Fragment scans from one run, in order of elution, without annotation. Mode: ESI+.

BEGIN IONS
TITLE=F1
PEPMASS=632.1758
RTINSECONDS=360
557.1602 17
572.1667 5
573.1652 4
601.1542 9
614.1787 17
615.1707 5
616.1752 100
617.1785 35
618.1738 7
619.1637 6
END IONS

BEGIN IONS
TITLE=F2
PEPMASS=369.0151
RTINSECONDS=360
97.9683 38
115.9784 16
133.9890 21
151.9981 12
325.0742 27
329.0567 29
336.0706 14
337.0728 100
338.0680 11
346.0779 40
END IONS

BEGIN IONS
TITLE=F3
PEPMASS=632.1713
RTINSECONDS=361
473.1938 8
557.1653 17
604.1668 6
614.1749 10
616.1758 100
617.1774 37
618.1772 12
628.1441 7
630.1585 5
632.1790 11
END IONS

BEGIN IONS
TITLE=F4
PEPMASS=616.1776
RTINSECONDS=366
498.1492 1
555.1677 3
557.1644 34
558.1664 12
559.1697 2
572.1515 1
614.1805 6
616.1776 100
END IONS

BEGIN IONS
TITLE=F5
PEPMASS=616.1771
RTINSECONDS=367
498.1489 1
555.1667 2
557.1631 32
558.1660 13
559.1700 2
572.1479 1
614.1804 7
616.1774 100
END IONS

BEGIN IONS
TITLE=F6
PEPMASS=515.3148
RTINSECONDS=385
86.0983 6
104.1077 56
146.9816 18
184.0727 6
216.9786 4
313.2729 25
459.2476 100
460.2500 15
478.3304 11
515.3112 6
END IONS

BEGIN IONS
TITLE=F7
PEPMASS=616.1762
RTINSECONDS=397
477.9885 2
525.2267 2
540.0068 4
555.1669 3
557.1646 38
558.1698 12
614.1273 2
614.1816 7
614.3971 3
616.1765 100
END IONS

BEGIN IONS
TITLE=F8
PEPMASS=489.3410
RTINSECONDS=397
184.0735 3
368.8848 2
383.1527 5
401.1655 10
419.1775 34
420.1801 7
421.1798 3
437.1897 19
446.8554 3
489.3401 100
END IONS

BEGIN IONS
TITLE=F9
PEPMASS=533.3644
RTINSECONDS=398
105.0713 3
121.1041 3
133.0991 3
358.3062 7
359.3094 4
359.8720 3
389.3030 38
389.8509 4
390.3059 8
533.3643 100
END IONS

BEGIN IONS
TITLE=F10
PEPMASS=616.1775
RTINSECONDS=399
498.1505 2
507.2154 2
540.0103 2
555.1687 2
557.1650 32
558.0166 3
558.1699 12
559.1660 2
614.1786 6
616.1765 100
END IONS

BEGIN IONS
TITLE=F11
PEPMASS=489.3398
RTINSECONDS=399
383.1609 5
401.1685 10
402.1613 5
419.1765 44
420.1841 6
421.1732 7
437.1870 25
438.1899 7
487.2364 7
489.3405 100
END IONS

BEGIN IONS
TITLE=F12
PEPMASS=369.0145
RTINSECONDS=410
84.9625 7
202.9487 4
257.1426 17
258.1521 6
275.1518 100
276.1520 12
293.1149 5
293.1642 34
294.1672 4
END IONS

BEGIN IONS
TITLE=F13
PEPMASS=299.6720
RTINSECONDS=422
104.1078 52
112.9915 34
124.9997 20
131.0012 36
149.0128 25
172.9521 22
180.9559 21
184.0725 100
198.9668 18
216.9778 43
END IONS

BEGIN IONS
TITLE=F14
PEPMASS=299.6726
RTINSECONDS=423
104.1072 42
131.0009 33
149.0130 33
172.9511 31
184.0733 100
198.9653 31
216.9778 34
228.9775 29
230.9275 23
248.9403 24
END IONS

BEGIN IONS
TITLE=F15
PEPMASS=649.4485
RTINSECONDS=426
184.0720 12
633.1790 3
647.1954 5
647.6984 4
649.4489 100
END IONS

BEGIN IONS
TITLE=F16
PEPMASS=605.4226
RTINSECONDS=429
104.1055 3
184.0727 13
198.9658 2
503.2466 3
506.2931 3
562.3156 2
605.4218 100
END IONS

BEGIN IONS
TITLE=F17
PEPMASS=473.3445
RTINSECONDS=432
136.9308 5
154.9415 5
190.9585 4
210.9628 3
228.9784 7
449.1947 16
467.2130 7
473.3432 100
END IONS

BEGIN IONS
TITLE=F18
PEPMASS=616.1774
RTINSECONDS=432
184.0692 3
393.9577 3
487.2766 4
540.0078 9
555.1799 3
557.1622 26
558.1620 8
559.1667 4
614.1766 5
616.1776 100
END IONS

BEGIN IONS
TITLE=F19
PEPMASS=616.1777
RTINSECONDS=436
477.9781 3
478.3217 3
555.1644 5
557.1621 30
558.1668 7
559.1635 4
614.1827 6
616.1785 100
END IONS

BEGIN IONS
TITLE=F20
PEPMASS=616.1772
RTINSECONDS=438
540.0025 10
557.1597 24
558.1719 11
613.4031 3
613.9078 4
614.1776 10
616.1777 100
END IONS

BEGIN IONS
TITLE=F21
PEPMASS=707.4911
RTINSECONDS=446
184.0727 12
311.2981 2
707.4919 100
END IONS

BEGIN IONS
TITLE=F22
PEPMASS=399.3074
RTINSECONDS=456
217.1020 2
308.9010 2
331.2155 3
359.8734 2
399.3067 100
END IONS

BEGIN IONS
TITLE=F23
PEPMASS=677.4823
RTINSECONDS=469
184.0725 37
185.0761 3
367.1794 2
369.2202 4
677.4817 100
END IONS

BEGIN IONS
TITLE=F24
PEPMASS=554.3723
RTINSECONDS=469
184.0733 11
385.0855 3
396.7875 3
551.3607 4
554.3717 100
END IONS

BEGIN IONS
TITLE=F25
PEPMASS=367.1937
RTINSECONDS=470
97.9663 5
123.0125 5
137.0258 4
205.0374 5
215.0583 6
227.0614 6
228.0649 4
237.0792 4
255.0906 4
367.1938 100
END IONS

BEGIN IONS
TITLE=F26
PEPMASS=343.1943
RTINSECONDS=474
110.9738 3
123.0116 4
137.0261 3
189.0430 3
201.0459 4
202.0520 3
229.0726 4
233.1188 3
241.0677 3
343.1930 100
END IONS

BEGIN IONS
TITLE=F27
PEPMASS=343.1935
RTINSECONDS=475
129.9949 4
141.0215 4
171.0323 4
189.0410 4
193.0501 4
201.0439 7
202.0481 5
211.0613 5
241.0713 4
343.1931 100
END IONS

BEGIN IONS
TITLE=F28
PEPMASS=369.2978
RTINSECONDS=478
317.1993 8
337.2088 5
367.1939 18
369.2957 100
END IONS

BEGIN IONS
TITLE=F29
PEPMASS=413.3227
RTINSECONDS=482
125.0008 6
163.0159 3
311.2958 6
331.2147 4
339.2172 9
357.2256 4
359.2394 4
369.2090 14
370.2157 3
413.3229 100
END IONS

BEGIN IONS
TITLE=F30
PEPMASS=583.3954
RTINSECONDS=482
558.0135 4
580.8629 2
581.3876 2
583.3936 100
END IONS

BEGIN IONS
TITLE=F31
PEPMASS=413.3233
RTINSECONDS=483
184.0716 6
339.2169 12
357.2334 7
369.2094 6
413.3232 100
END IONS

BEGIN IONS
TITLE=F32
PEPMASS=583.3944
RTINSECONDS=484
133.0834 2
558.0209 3
583.3932 100
END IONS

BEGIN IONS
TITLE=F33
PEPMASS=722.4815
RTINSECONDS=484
184.0727 100
185.0739 9
720.5911 9
722.4792 72
END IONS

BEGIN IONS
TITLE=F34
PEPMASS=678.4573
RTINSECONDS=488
184.0721 28
495.4036 8
678.4551 100
END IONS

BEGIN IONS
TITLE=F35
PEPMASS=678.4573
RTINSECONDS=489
184.0726 25
337.2051 6
495.3986 6
678.4568 100
END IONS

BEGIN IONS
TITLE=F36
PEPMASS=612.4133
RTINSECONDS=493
557.1611 13
612.4150 100
END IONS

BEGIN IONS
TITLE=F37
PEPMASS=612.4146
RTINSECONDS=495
184.0716 3
557.1644 9
612.4139 100
END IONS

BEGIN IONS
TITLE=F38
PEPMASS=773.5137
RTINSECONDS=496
184.0724 100
185.0747 4
195.0018 5
773.5168 45
END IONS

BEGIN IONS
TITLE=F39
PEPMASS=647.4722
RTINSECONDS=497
301.2113 4
519.2640 5
612.4152 6
612.9218 3
644.4138 3
645.3393 3
645.3901 3
645.4443 6
645.7545 2
647.4719 100
END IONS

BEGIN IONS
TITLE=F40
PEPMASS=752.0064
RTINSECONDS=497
184.0723 32
519.2614 5
749.4299 5
750.4678 12
752.0063 100
END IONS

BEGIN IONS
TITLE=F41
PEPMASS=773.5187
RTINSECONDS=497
184.0723 100
185.0747 7
519.2615 42
520.2609 9
773.5173 24
END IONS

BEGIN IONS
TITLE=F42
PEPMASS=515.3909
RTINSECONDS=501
90.9759 3
307.1127 3
363.1715 2
512.2986 2
515.3927 100
END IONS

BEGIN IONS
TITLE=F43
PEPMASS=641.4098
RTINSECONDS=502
184.0742 4
301.2053 4
639.3953 17
641.4082 100
END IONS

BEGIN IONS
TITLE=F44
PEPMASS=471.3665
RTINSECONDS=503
140.0680 3
251.0458 20
307.1069 13
363.1716 15
471.3652 100
END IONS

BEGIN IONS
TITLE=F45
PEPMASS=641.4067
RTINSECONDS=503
639.2874 2
639.3882 18
641.4106 100
END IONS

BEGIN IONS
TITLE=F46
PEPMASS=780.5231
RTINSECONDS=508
146.9811 7
184.0739 30
598.5555 4
777.5089 4
780.5235 100
END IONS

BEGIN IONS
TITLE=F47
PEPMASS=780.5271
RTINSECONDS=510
146.9786 4
184.0725 35
722.5545 5
725.5186 4
780.5254 100
END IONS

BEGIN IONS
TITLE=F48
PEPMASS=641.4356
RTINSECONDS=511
117.0890 1
184.0739 2
322.8632 1
447.2853 1
639.3953 7
641.4346 100
END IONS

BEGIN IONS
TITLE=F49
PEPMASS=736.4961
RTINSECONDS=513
184.0727 33
185.0767 6
736.4985 100
END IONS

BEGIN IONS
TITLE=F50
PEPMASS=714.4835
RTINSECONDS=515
184.0733 18
714.4834 100
END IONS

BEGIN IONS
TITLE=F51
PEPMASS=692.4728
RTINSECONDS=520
184.0690 6
226.9494 7
669.4363 7
669.7681 6
689.4036 5
692.4719 100
END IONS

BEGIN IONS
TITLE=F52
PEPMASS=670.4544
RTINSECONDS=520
184.0689 4
670.4587 100
END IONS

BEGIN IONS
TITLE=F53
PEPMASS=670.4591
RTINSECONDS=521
184.0727 3
667.4254 2
670.4585 100
END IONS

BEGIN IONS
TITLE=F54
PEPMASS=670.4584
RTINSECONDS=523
81.0323 1
184.0728 2
422.8202 1
447.2917 1
670.4579 100
END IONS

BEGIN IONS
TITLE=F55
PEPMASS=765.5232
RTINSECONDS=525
146.9808 4
184.0724 100
185.0763 6
186.0792 4
577.5182 5
709.5156 5
762.6046 7
765.5196 76
END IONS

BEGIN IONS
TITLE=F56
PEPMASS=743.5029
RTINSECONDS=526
86.0968 6
184.0726 100
185.0752 5
683.5010 8
743.5086 64
END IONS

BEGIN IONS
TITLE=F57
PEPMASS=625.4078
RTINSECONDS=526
477.9889 4
540.0068 10
558.0164 4
622.0291 100
623.0325 24
625.4103 4
END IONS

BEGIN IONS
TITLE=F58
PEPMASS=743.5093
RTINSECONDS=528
184.0723 100
185.0766 3
683.4963 8
743.5067 59
END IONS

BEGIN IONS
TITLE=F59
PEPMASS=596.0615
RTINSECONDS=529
104.1084 11
184.0743 20
594.4446 7
596.0636 100
END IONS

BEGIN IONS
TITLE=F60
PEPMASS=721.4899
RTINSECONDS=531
184.0729 100
185.0769 10
719.4738 5
721.4966 52
END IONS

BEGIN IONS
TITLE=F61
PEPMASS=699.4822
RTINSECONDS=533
184.0696 4
226.9525 6
311.2920 3
674.1121 3
699.4792 100
END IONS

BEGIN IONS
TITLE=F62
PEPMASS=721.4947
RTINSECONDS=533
184.0725 100
185.0752 5
605.5601 4
718.4738 3
719.5710 3
721.4940 58
END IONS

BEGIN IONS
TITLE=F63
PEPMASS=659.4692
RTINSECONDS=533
460.8138 8
616.1649 14
617.1873 7
659.4625 100
END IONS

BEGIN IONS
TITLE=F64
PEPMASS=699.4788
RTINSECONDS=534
158.9638 3
184.0753 3
226.9525 7
288.9177 2
699.4812 100
END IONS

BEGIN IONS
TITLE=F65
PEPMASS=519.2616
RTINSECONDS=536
86.0645 4
516.3245 4
517.3209 7
517.3696 4
517.4182 5
519.2591 100
END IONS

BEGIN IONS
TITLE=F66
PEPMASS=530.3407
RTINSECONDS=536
158.9624 7
329.2483 5
527.3901 100
528.3312 16
528.3987 39
530.3383 82
END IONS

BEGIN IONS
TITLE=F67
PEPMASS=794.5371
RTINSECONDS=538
184.0710 59
185.0779 6
605.5527 18
606.5021 6
606.5575 48
607.5596 9
735.5400 7
737.4711 5
791.5116 5
794.5402 100
END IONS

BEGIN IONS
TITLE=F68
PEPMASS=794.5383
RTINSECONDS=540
71.0885 6
184.0728 86
185.0751 12
186.0819 6
267.2730 6
605.5512 27
606.5551 51
607.5575 21
735.5438 10
794.5379 100
END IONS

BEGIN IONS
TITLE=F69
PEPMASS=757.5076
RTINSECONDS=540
184.0416 6
184.0723 100
185.0758 7
755.4445 6
757.5025 38
END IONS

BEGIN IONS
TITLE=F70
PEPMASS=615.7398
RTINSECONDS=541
362.8246 7
557.1578 20
613.3139 6
615.7372 100
END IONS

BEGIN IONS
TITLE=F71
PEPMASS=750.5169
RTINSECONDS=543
184.0728 66
185.0745 11
226.9522 7
747.1458 7
747.4857 5
747.8146 6
750.5095 100
END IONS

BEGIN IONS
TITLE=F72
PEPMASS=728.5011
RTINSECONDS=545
184.0717 10
708.1292 11
728.4984 100
END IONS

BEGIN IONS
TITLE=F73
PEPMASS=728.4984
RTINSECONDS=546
184.0694 7
339.2882 2
430.8480 3
708.8093 3
728.4968 100
END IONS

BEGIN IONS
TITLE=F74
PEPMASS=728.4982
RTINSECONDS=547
117.0923 1
184.0700 2
339.2853 2
708.1227 2
725.4809 1
728.4954 100
END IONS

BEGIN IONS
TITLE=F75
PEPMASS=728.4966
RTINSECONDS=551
184.0718 3
184.8911 2
320.8567 2
388.8502 2
728.4953 100
END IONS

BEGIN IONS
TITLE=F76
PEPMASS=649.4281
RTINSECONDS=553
226.9487 6
264.2640 6
308.9016 6
649.4228 100
END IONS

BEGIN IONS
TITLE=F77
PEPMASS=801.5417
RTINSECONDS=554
184.0711 100
185.0742 5
186.0737 3
194.9993 4
798.5697 3
799.5632 3
801.5405 61
END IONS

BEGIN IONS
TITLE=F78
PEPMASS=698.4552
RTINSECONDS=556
158.9634 5
184.0708 100
185.0754 8
226.9489 14
698.4588 33
END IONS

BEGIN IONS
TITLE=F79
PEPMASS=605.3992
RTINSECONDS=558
104.1073 20
129.9862 6
184.0707 43
226.9527 6
265.9584 8
352.8377 5
590.4407 5
602.4603 9
603.4338 5
605.3985 100
END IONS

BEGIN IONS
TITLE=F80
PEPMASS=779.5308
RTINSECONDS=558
184.0722 17
207.9941 5
226.9454 5
723.5200 4
776.1683 22
776.5054 25
776.8353 20
777.1664 5
777.5581 5
779.5276 100
END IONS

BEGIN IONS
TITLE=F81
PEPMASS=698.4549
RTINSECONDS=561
90.9759 3
104.1046 3
158.9650 5
184.0703 100
185.0722 4
226.9473 18
429.3283 3
698.4548 30
END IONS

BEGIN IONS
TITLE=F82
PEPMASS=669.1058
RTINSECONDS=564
90.9779 7
226.9474 25
352.8316 7
669.1028 100
END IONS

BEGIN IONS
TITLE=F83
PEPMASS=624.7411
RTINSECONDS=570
477.9834 4
539.9984 11
558.0104 4
622.0211 100
623.0226 17
624.7409 5
END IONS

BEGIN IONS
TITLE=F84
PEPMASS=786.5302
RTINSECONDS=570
184.0700 100
185.0740 6
603.5272 6
605.5433 15
606.5438 4
786.5313 34
END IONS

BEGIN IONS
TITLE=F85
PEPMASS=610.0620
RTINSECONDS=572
104.1062 7
184.0693 34
200.9515 10
362.8286 9
608.4644 10
610.0657 100
END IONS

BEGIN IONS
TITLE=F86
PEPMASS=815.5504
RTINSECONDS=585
184.0693 100
185.0738 8
207.9929 17
605.5365 3
627.5279 5
812.5167 5
813.5160 3
813.6627 3
815.5490 71
END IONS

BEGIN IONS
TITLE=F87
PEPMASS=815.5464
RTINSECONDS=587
184.0690 93
185.0715 5
207.9928 16
341.2930 3
605.5371 4
606.5440 4
629.5311 4
812.4989 4
813.5193 3
815.5497 100
END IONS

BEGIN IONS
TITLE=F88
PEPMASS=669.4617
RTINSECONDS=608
90.9771 18
129.9850 9
158.9605 41
226.9452 79
265.9579 14
294.9316 8
352.8281 13
362.9196 7
536.3278 5
669.4540 100
END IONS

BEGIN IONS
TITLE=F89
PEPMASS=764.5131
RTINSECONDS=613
158.9596 7
216.9200 10
226.9466 33
623.4954 100
624.4970 49
625.4955 17
760.8345 10
761.1622 15
761.5050 13
761.8221 7
END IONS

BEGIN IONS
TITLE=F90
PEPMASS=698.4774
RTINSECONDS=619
90.9773 9
119.0833 5
158.9611 37
216.9210 6
218.9187 5
226.9469 100
227.9495 5
265.9570 6
362.9187 10
698.4795 82
END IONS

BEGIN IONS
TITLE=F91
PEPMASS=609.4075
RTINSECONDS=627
90.9773 6
129.9863 10
132.9882 3
158.9602 11
200.9486 9
226.9477 14
265.9567 6
609.4080 100
END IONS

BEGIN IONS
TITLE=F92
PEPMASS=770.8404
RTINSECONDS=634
90.9763 5
129.9865 5
158.9618 24
226.9473 100
227.9509 5
265.9566 6
294.9321 8
362.9214 28
430.9079 15
498.8872 4
END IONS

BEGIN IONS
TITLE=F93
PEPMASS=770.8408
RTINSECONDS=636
90.9776 4
129.9841 5
158.9610 18
197.9756 3
226.9076 5
226.9473 100
265.9574 10
294.9343 10
362.9193 19
430.9083 13
END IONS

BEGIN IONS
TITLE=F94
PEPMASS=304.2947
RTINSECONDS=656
80.0492 25
80.9500 5
304.2934 100
END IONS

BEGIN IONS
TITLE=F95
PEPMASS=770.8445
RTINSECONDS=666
90.9776 4
129.9855 6
158.9624 20
226.9475 100
227.9527 8
265.9580 9
294.9348 7
362.9220 29
430.9095 19
727.4570 3
END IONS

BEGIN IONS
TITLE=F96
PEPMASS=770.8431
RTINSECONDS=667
90.9776 5
158.9639 19
226.9477 100
265.9592 10
294.9366 8
362.9211 21
430.9075 12
END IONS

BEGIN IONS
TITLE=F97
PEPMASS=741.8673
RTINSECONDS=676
129.9865 27
158.9617 25
197.9713 15
226.9482 92
265.9590 100
294.9355 8
362.9244 7
401.9327 9
469.9149 9
599.5005 20
END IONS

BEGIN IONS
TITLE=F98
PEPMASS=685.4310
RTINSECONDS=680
158.9621 1
685.4310 100
END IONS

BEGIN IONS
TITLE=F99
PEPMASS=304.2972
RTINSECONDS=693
80.0513 26
91.0560 2
304.2968 100
END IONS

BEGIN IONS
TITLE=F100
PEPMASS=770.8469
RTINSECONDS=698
90.9770 5
158.9632 19
226.9489 100
265.9597 9
294.9376 7
362.9237 21
430.9096 11
END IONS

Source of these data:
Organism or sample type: Mus musculus
Acquired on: impact
Study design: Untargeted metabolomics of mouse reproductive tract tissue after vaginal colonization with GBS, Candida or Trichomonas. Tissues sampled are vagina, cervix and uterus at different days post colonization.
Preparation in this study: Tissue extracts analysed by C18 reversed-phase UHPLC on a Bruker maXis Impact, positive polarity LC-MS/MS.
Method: C18 RP-UHPLC positive maXis Impact
Material: vagina
Tags: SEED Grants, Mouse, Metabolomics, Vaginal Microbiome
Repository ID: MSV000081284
